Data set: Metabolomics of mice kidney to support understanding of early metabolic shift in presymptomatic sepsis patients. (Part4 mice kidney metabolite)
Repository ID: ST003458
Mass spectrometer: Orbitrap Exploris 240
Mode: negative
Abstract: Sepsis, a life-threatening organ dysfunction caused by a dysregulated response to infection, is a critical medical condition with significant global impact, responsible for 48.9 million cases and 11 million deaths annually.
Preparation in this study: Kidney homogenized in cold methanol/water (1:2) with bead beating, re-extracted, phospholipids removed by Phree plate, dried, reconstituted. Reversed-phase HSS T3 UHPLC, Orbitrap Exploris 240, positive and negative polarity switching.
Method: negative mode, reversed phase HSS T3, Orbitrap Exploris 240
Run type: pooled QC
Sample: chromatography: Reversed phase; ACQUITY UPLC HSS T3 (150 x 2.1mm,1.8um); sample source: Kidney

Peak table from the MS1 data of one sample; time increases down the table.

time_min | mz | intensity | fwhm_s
1.91 | 348.026 | 1.9e5 | 3
1.91 | 173.093 | 1.3e5 | 3
1.91 | 303.029 | 8.2e4 | 3
1.91 | 305.029 | 6.5e4 | 3
1.92 | 272.173 | 2.6e5 | 3
1.92 | 348.859 | 1.7e5 | 27
1.92 | 304.869 | 1.7e5 | 28
1.92 | 170.833 | 8.3e4 | 14
1.92 | 332.110 | 6.4e4 | 3
1.92 | 274.859 | 6.0e4 | 28
1.93 | 164.836 | 1.5e5 | 14
1.93 | 272.958 | 1.5e5 | 3
1.93 | 258.978 | 1.3e5 | 3
1.93 | 170.871 | 1.2e5 | 21
1.93 | 304.984 | 1.2e5 | 3
1.93 | 128.035 | 1.0e5 | 4
1.93 | 128.878 | 9.8e4 | 14
1.93 | 239.903 | 9.6e4 | 13
1.93 | 134.988 | 9.2e4 | 27
1.93 | 187.861 | 9.1e4 | 8
1.93 | 305.992 | 8.5e4 | 3
1.93 | 172.868 | 8.0e4 | 15
1.93 | 238.858 | 6.7e4 | 8
1.93 | 189.858 | 6.1e4 | 8
1.95 | 229.874 | 1.7e5 | 12
1.95 | 183.848 | 1.1e5 | 8
1.95 | 180.973 | 9.9e4 | 14
1.95 | 256.955 | 9.8e4 | 12
1.95 | 178.018 | 9.1e4 | 3
1.95 | 185.845 | 7.7e4 | 8
1.95 | 285.120 | 6.5e4 | 3
1.96 | 116.929 | 2.3e5 | 3
1.96 | 224.023 | 2.2e5 | 3
1.96 | 244.167 | 1.2e5 | 3
1.96 | 333.121 | 1.0e5 | 3
1.97 | 119.035 | 9.3e4 | 4
1.97 | 511.793 | 7.4e4 | 13
1.97 | 243.900 | 5.9e4 | 4
1.98 | 317.937 | 4.5e5 | 4
1.98 | 123.902 | 1.2e5 | 22
1.98 | 223.902 | 8.1e4 | 12
1.98 | 261.109 | 7.9e4 | 3
1.98 | 133.907 | 6.3e4 | 10
1.98 | 353.913 | 5.9e4 | 4
2.00 | 293.885 | 9.1e4 | 7
2.01 | 257.819 | 1.4e5 | 12
2.01 | 231.871 | 6.9e4 | 12
2.02 | 219.845 | 2.6e5 | 12
2.02 | 221.842 | 1.7e5 | 12
2.02 | 255.822 | 1.4e5 | 11
2.02 | 265.851 | 6.0e4 | 12
2.03 | 163.847 | 2.7e5 | 8
2.03 | 161.850 | 2.5e5 | 8
2.03 | 116.929 | 2.3e5 | 10
2.03 | 197.808 | 2.3e5 | 10
2.03 | 209.834 | 2.2e5 | 8
2.03 | 187.874 | 1.6e5 | 8
2.03 | 195.811 | 1.6e5 | 12
2.03 | 199.805 | 1.1e5 | 12
2.03 | 189.871 | 1.0e5 | 8
2.03 | 238.875 | 1.0e5 | 12
2.03 | 228.846 | 9.5e4 | 8
2.03 | 213.873 | 9.0e4 | 7
2.03 | 165.844 | 8.2e4 | 8
2.03 | 283.856 | 6.9e4 | 7
2.03 | 230.843 | 6.6e4 | 8
2.03 | 85.947 | 6.5e4 | 8
2.03 | 210.879 | 5.7e4 | 7
2.05 | 100.934 | 3.7e5 | 8
2.05 | 197.902 | 3.6e5 | 12
2.05 | 137.899 | 3.5e5 | 13
2.05 | 129.936 | 2.3e5 | 8
2.05 | 219.863 | 1.5e5 | 8
2.05 | 199.899 | 1.2e5 | 12
2.05 | 123.902 | 1.2e5 | 3
2.05 | 129.867 | 1.2e5 | 8
2.05 | 144.923 | 1.1e5 | 8
2.05 | 173.926 | 1.0e5 | 8
2.05 | 153.913 | 9.8e4 | 12
2.05 | 119.908 | 8.2e4 | 2
2.05 | 123.878 | 8.1e4 | 8
2.05 | 148.879 | 7.8e4 | 14
2.05 | 265.890 | 7.3e4 | 7
2.05 | 133.907 | 7.2e4 | 3
2.05 | 143.884 | 7.2e4 | 7
2.07 | 201.958 | 1.2e5 | 3
2.07 | 157.968 | 6.7e4 | 3
2.08 | 244.968 | 3.7e5 | 3
2.08 | 213.889 | 3.1e5 | 11
2.08 | 199.978 | 1.8e5 | 3
2.08 | 99.926 | 1.0e5 | 4
2.10 | 202.079 | 4.2e5 | 4
2.10 | 229.952 | 3.4e5 | 4
2.10 | 155.952 | 3.3e5 | 3
2.10 | 313.004 | 3.2e5 | 4
2.10 | 187.978 | 2.5e5 | 5
2.10 | 183.947 | 2.3e5 | 4
2.10 | 241.974 | 1.9e5 | 3
2.10 | 225.957 | 1.9e5 | 3
2.10 | 221.012 | 1.9e5 | 4
2.10 | 203.014 | 1.8e5 | 4
2.10 | 227.973 | 1.8e5 | 4
2.10 | 87.009 | 1.4e5 | 4
2.10 | 185.963 | 1.4e5 | 4
2.10 | 71.014 | 9.1e4 | 4
2.10 | 201.038 | 8.8e4 | 4
2.10 | 245.966 | 7.9e4 | 3
2.10 | 375.918 | 7.5e4 | 5
2.10 | 174.962 | 6.6e4 | 3
2.11 | 232.976 | 3.3e5 | 4
2.11 | 268.978 | 3.1e5 | 4
2.11 | 188.949 | 2.2e5 | 5
2.11 | 144.959 | 1.7e5 | 5
2.11 | 233.947 | 1.2e5 | 10
2.11 | 332.900 | 1.2e5 | 5
2.11 | 115.021 | 1.0e5 | 6
2.11 | 242.979 | 8.2e4 | 4
2.11 | 464.942 | 8.0e4 | 4
2.11 | 376.926 | 7.9e4 | 4
2.11 | 267.944 | 6.6e4 | 6
2.11 | 240.984 | 5.9e4 | 4
2.12 | 346.880 | 1.7e5 | 7
2.12 | 420.916 | 1.3e5 | 6
2.12 | 392.885 | 6.0e4 | 6
2.12 | 410.887 | 5.8e4 | 5
2.13 | 377.898 | 9.0e4 | 6
2.13 | 186.923 | 8.8e4 | 5
2.13 | 262.086 | 6.4e4 | 3
2.14 | 178.920 | 3.6e5 | 6
2.14 | 210.044 | 2.3e5 | 3
2.14 | 180.917 | 1.0e5 | 6
2.15 | 334.880 | 6.6e4 | 6
2.17 | 244.130 | 3.0e5 | 4
2.17 | 223.918 | 1.5e5 | 11
2.17 | 157.872 | 1.0e5 | 8
2.17 | 262.909 | 8.4e4 | 7
2.17 | 169.899 | 8.1e4 | 11
2.17 | 228.099 | 6.3e4 | 4
2.17 | 171.896 | 6.1e4 | 11
2.17 | 179.928 | 6.0e4 | 11
2.17 | 379.877 | 5.8e4 | 6
2.18 | 215.886 | 2.1e5 | 11
2.20 | 173.093 | 7.5e4 | 4
2.21 | 341.984 | 1.9e5 | 4
2.21 | 116.929 | 1.6e5 | 6
2.21 | 352.013 | 9.1e4 | 4
2.21 | 362.042 | 6.5e4 | 4
2.25 | 243.968 | 4.5e5 | 3
2.25 | 201.957 | 4.1e5 | 3
2.25 | 116.929 | 2.9e5 | 7
2.25 | 157.968 | 2.1e5 | 3
2.25 | 144.923 | 2.0e5 | 5
2.25 | 173.962 | 1.9e5 | 3
2.25 | 99.926 | 1.2e5 | 3
2.25 | 101.934 | 9.4e4 | 3
2.25 | 119.908 | 9.2e4 | 5
2.25 | 155.952 | 7.3e4 | 3
2.25 | 134.895 | 6.8e4 | 3
2.25 | 172.947 | 6.2e4 | 5
2.27 | 163.847 | 1.9e5 | 8
2.27 | 209.834 | 1.5e5 | 8
2.28 | 189.871 | 9.7e4 | 7
2.28 | 238.875 | 9.2e4 | 8
2.28 | 303.913 | 7.1e4 | 6
2.28 | 143.884 | 6.5e4 | 7
2.28 | 265.890 | 6.4e4 | 7
2.29 | 161.850 | 1.8e5 | 8
2.29 | 187.874 | 1.4e5 | 7
2.29 | 219.863 | 1.2e5 | 8
2.29 | 293.885 | 8.0e4 | 7
2.29 | 102.934 | 6.6e4 | 9
2.29 | 275.919 | 5.8e4 | 6
2.33 | 304.869 | 2.1e5 | 13
2.33 | 237.055 | 1.4e5 | 4
2.33 | 274.859 | 7.3e4 | 15
2.33 | 229.937 | 7.1e4 | 5
2.34 | 451.905 | 3.3e5 | 3
2.34 | 272.909 | 3.0e5 | 4
2.34 | 293.975 | 2.9e5 | 4
2.34 | 282.937 | 2.8e5 | 4
2.34 | 385.983 | 2.5e5 | 3
2.34 | 510.005 | 2.3e5 | 3
2.34 | 283.946 | 2.3e5 | 3
2.34 | 352.022 | 2.2e5 | 3
2.34 | 248.976 | 2.2e5 | 3
2.34 | 273.917 | 2.1e5 | 3
2.34 | 360.953 | 2.1e5 | 4
2.34 | 336.992 | 2.1e5 | 3
2.34 | 326.964 | 1.8e5 | 4
2.34 | 301.982 | 1.8e5 | 3
2.34 | 463.999 | 1.7e5 | 3
2.34 | 274.906 | 1.7e5 | 4
2.34 | 290.987 | 1.5e5 | 3
2.34 | 233.953 | 1.4e5 | 3
2.34 | 223.924 | 1.3e5 | 3
2.34 | 310.882 | 1.3e5 | 5
2.34 | 238.948 | 1.2e5 | 3
2.34 | 232.931 | 1.2e5 | 6
2.34 | 614.838 | 1.2e5 | 4
2.34 | 308.885 | 1.1e5 | 5
2.34 | 338.971 | 1.0e5 | 3
2.34 | 284.934 | 9.1e4 | 4
2.34 | 406.959 | 9.0e4 | 4
2.34 | 394.016 | 8.6e4 | 3
2.34 | 350.925 | 8.3e4 | 4
2.34 | 188.941 | 8.3e4 | 6
2.34 | 285.942 | 8.0e4 | 3
2.34 | 440.038 | 7.9e4 | 3
2.34 | 387.979 | 7.7e4 | 3
2.34 | 405.899 | 7.7e4 | 3
2.34 | 290.971 | 7.0e4 | 3
2.34 | 499.976 | 6.8e4 | 3
2.34 | 349.868 | 6.5e4 | 5
2.34 | 341.993 | 6.5e4 | 3
2.34 | 305.944 | 6.3e4 | 4
2.34 | 158.908 | 6.3e4 | 9
2.34 | 264.013 | 6.3e4 | 3
2.34 | 717.884 | 5.9e4 | 3
2.34 | 328.961 | 5.8e4 | 3
2.35 | 160.842 | 3.2e5 | 4
2.35 | 134.865 | 3.2e5 | 6
2.35 | 162.839 | 3.1e5 | 4
2.35 | 155.874 | 2.5e5 | 5
2.35 | 157.872 | 1.7e5 | 6
2.35 | 126.881 | 1.1e5 | 4
2.35 | 164.836 | 1.0e5 | 5
2.35 | 128.878 | 8.2e4 | 4
2.35 | 339.838 | 6.4e4 | 4
2.36 | 132.868 | 3.7e5 | 6
2.36 | 136.863 | 1.0e5 | 6
2.36 | 170.833 | 7.3e4 | 21
2.40 | 116.929 | 3.0e5 | 12
2.40 | 285.874 | 1.0e5 | 4
2.40 | 305.932 | 9.1e4 | 4
2.40 | 295.903 | 8.8e4 | 4
2.40 | 201.958 | 7.9e4 | 3
2.40 | 115.004 | 7.3e4 | 5
2.40 | 287.871 | 6.9e4 | 4
2.40 | 101.934 | 6.3e4 | 5
2.40 | 115.921 | 6.0e4 | 4
2.40 | 275.845 | 5.7e4 | 4
2.41 | 272.173 | 6.3e4 | 5
2.44 | 102.934 | 6.7e4 | 9
2.46 | 134.988 | 7.9e4 | 72
2.47 | 134.865 | 3.6e5 | 6
2.47 | 136.863 | 1.3e5 | 6
2.48 | 258.182 | 1.9e5 | 4
2.48 | 229.874 | 1.8e5 | 100
2.50 | 132.868 | 4.4e5 | 7
2.50 | 155.874 | 2.5e5 | 7
2.50 | 157.872 | 1.7e5 | 6
2.50 | 208.918 | 7.7e4 | 4
2.50 | 181.995 | 5.9e4 | 4
2.51 | 219.845 | 2.2e5 | 78
2.51 | 221.842 | 1.5e5 | 29
2.51 | 231.871 | 8.1e4 | 13
2.51 | 256.955 | 7.6e4 | 17
2.52 | 209.834 | 2.9e5 | 9
2.52 | 197.808 | 2.8e5 | 7
2.52 | 187.874 | 2.1e5 | 14
2.52 | 195.811 | 1.9e5 | 9
2.52 | 199.805 | 1.1e5 | 8
2.52 | 165.844 | 1.1e5 | 9
2.52 | 143.884 | 1.0e5 | 14
2.52 | 230.843 | 7.6e4 | 9
2.53 | 163.847 | 3.3e5 | 9
2.53 | 161.850 | 3.2e5 | 10
2.53 | 219.863 | 2.2e5 | 10
2.53 | 228.846 | 1.1e5 | 9
2.53 | 123.878 | 1.1e5 | 13
2.55 | 129.867 | 1.7e5 | 15
2.55 | 189.871 | 1.4e5 | 14
2.55 | 213.873 | 1.1e5 | 14
2.55 | 283.856 | 1.1e5 | 7
2.55 | 145.881 | 6.9e4 | 13
2.55 | 210.879 | 6.1e4 | 10
2.56 | 148.879 | 1.0e5 | 39
2.57 | 116.929 | 3.0e5 | 10
2.57 | 144.923 | 2.3e5 | 4
2.57 | 173.926 | 1.8e5 | 5
2.57 | 119.908 | 1.7e5 | 5
2.57 | 85.947 | 1.4e5 | 5
2.57 | 171.947 | 1.4e5 | 5
2.57 | 101.934 | 1.0e5 | 4
2.57 | 201.957 | 8.6e4 | 4
2.57 | 134.895 | 8.4e4 | 4
2.57 | 115.921 | 7.7e4 | 5
2.57 | 265.890 | 7.6e4 | 15
2.57 | 99.926 | 6.6e4 | 4
2.57 | 656.715 | 5.9e4 | 14
2.57 | 285.853 | 5.7e4 | 9
2.58 | 102.934 | 7.1e4 | 10
2.62 | 132.868 | 3.7e5 | 8
2.62 | 134.865 | 3.0e5 | 6
2.62 | 155.874 | 1.7e5 | 8
2.62 | 275.907 | 1.2e5 | 5
2.62 | 157.872 | 1.2e5 | 8
2.62 | 136.863 | 1.1e5 | 8
2.62 | 253.908 | 1.0e5 | 4
2.62 | 255.905 | 7.5e4 | 4
2.62 | 373.890 | 7.0e4 | 6
2.63 | 309.989 | 3.8e5 | 4
2.63 | 298.906 | 3.3e5 | 5
2.63 | 228.968 | 2.9e5 | 6
2.63 | 218.939 | 2.9e5 | 5
2.63 | 292.871 | 2.5e5 | 5
2.63 | 217.931 | 2.5e5 | 4
2.63 | 381.943 | 2.3e5 | 4
2.63 | 227.960 | 1.7e5 | 5
2.63 | 256.894 | 1.5e5 | 5
2.63 | 262.015 | 1.4e5 | 5
2.63 | 290.010 | 1.3e5 | 5
2.63 | 208.910 | 1.3e5 | 5
2.63 | 234.934 | 1.2e5 | 6
2.63 | 312.911 | 1.2e5 | 5
2.63 | 311.883 | 1.1e5 | 5
2.63 | 244.963 | 1.0e5 | 6
2.63 | 257.819 | 9.7e4 | 34
2.63 | 348.888 | 9.7e4 | 4
2.63 | 244.004 | 9.3e4 | 5
2.63 | 385.891 | 9.2e4 | 5
2.63 | 250.905 | 8.3e4 | 5
2.63 | 302.136 | 8.3e4 | 5
2.63 | 439.032 | 8.1e4 | 3
2.63 | 219.928 | 8.1e4 | 4
2.63 | 322.940 | 8.0e4 | 5
2.63 | 210.907 | 7.7e4 | 6
2.63 | 225.934 | 7.1e4 | 4
2.63 | 330.916 | 7.0e4 | 5
2.63 | 350.885 | 6.9e4 | 4
2.64 | 210.958 | 1.1e5 | 6
2.64 | 255.822 | 1.1e5 | 34
2.64 | 243.062 | 8.8e4 | 5
2.64 | 256.963 | 8.1e4 | 6
2.64 | 260.934 | 6.9e4 | 5
2.72 | 293.885 | 1.1e5 | 11
2.72 | 275.918 | 8.4e4 | 11
2.73 | 265.890 | 1.0e5 | 11
2.75 | 68.996 | 4.3e5 | 7
2.78 | 267.146 | 2.1e5 | 5
2.78 | 123.902 | 1.6e5 | 13
2.78 | 303.913 | 8.8e4 | 10
2.78 | 242.887 | 6.1e4 | 11
2.78 | 156.030 | 5.8e4 | 5
2.79 | 283.856 | 7.5e4 | 12
2.82 | 102.934 | 6.1e4 | 4
2.86 | 310.932 | 2.1e5 | 5
2.86 | 285.931 | 1.7e5 | 5
2.86 | 323.903 | 1.6e5 | 5
2.86 | 365.942 | 1.5e5 | 5
2.86 | 320.961 | 7.4e4 | 5
2.86 | 295.959 | 7.3e4 | 5
2.86 | 253.965 | 6.7e4 | 5
2.86 | 305.988 | 6.5e4 | 5
2.87 | 291.920 | 3.1e5 | 5
2.87 | 375.971 | 6.0e4 | 5
2.93 | 116.929 | 2.8e5 | 14
2.96 | 145.881 | 6.7e4 | 55
2.97 | 129.936 | 3.9e5 | 8
2.97 | 144.923 | 1.9e5 | 8
2.97 | 173.926 | 1.6e5 | 20
2.97 | 119.908 | 1.2e5 | 5
2.97 | 85.947 | 1.1e5 | 11
2.97 | 101.934 | 8.3e4 | 5
2.97 | 115.921 | 6.9e4 | 5
2.97 | 210.879 | 6.7e4 | 55
3.01 | 102.934 | 8.0e4 | 19
3.07 | 322.002 | 1.3e5 | 4
3.09 | 332.031 | 1.3e5 | 5
3.09 | 311.974 | 1.3e5 | 5
3.15 | 68.996 | 4.4e5 | 8
3.17 | 317.937 | 1.0e5 | 5
3.19 | 116.929 | 2.7e5 | 11
3.19 | 248.950 | 2.5e5 | 5
3.19 | 160.061 | 1.3e5 | 5
3.19 | 116.035 | 5.9e4 | 5
3.20 | 258.978 | 1.2e5 | 5
3.21 | 102.934 | 7.6e4 | 12
3.22 | 293.885 | 1.2e5 | 55
3.26 | 304.145 | 6.1e4 | 4
3.26 | 494.790 | 5.9e4 | 73
3.27 | 199.899 | 1.8e5 | 57
3.27 | 169.907 | 7.7e4 | 55
3.31 | 68.996 | 4.2e5 | 7
3.31 | 123.878 | 1.1e5 | 31
3.34 | 213.873 | 1.1e5 | 57
3.37 | 249.091 | 9.5e4 | 4
3.39 | 173.987 | 8.5e4 | 5
3.42 | 68.996 | 4.0e5 | 3
3.45 | 307.856 | 1.4e5 | 108
3.45 | 102.934 | 7.5e4 | 14
3.46 | 656.715 | 1.0e5 | 54
3.46 | 252.916 | 7.2e4 | 56
3.50 | 244.130 | 1.7e5 | 5
3.50 | 133.907 | 1.2e5 | 68
3.50 | 226.900 | 7.0e4 | 56
3.51 | 238.875 | 1.4e5 | 56
3.55 | 465.787 | 1.2e5 | 70
3.55 | 203.104 | 7.5e4 | 5
3.56 | 173.093 | 3.4e5 | 5
